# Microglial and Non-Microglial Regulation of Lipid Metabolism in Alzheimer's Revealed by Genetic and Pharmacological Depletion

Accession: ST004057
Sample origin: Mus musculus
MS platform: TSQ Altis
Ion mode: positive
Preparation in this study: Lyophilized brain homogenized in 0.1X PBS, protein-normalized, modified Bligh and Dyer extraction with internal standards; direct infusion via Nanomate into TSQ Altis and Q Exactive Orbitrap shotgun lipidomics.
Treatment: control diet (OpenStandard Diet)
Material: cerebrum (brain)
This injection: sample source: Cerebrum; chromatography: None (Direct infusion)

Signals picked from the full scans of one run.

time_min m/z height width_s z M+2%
0.07 386.7 3.0e4 6 - -
0.07 472.4 2.9e4 6 - -
0.07 597.9 2.7e4 5 - -
0.07 581.1 2.5e4 4 - -
0.07 427.5 2.5e4 3 - -
0.07 573.7 2.2e4 6 - -
0.08 408.7 4.1e4 12 - -
0.08 429.3 3.0e4 3 - -
0.08 489.4 2.5e4 4 - -
0.08 554.2 2.3e4 4 - -
0.08 318.1 2.2e4 4 - -
0.08 216.1 2.1e4 3 - -
0.08 426.9 2.1e4 4 - -
0.08 487.6 2.1e4 4 - -
0.08 475.4 2.0e4 4 - -
0.09 523.2 3.8e4 6 1 -
0.09 495.2 2.7e4 8 - -
0.09 500.7 2.1e4 3 - -
0.09 236.1 2.0e4 3 - -
0.09 590.6 1.9e4 6 - -
0.09 499.7 1.8e4 2 - -
0.09 288.3 1.7e4 3 - -
0.09 484.8 1.6e4 4 - -
0.11 253.1 6.3e4 3 - -
0.11 246.2 4.2e4 4 - -
0.11 255.1 4.1e4 3 - -
0.11 250.2 2.9e4 4 - -
0.11 538.5 2.2e4 6 - -
0.11 511.0 1.9e4 10 - -
0.11 299.3 1.6e4 6 - -
0.11 203.1 1.6e4 6 - -
0.11 568.5 1.3e4 5 - -
0.12 272.1 1.6e4 4 - -
0.12 312.4 8.1e3 4 - -
0.13 540.8 3.1e4 5 - -
0.13 515.4 1.2e4 3 - -
0.13 326.4 5.5e3 7 - -
0.15 316.2 1.2e4 18 - -
0.15 488.8 8.4e3 8 - -
0.16 580.0 1.5e4 11 - -
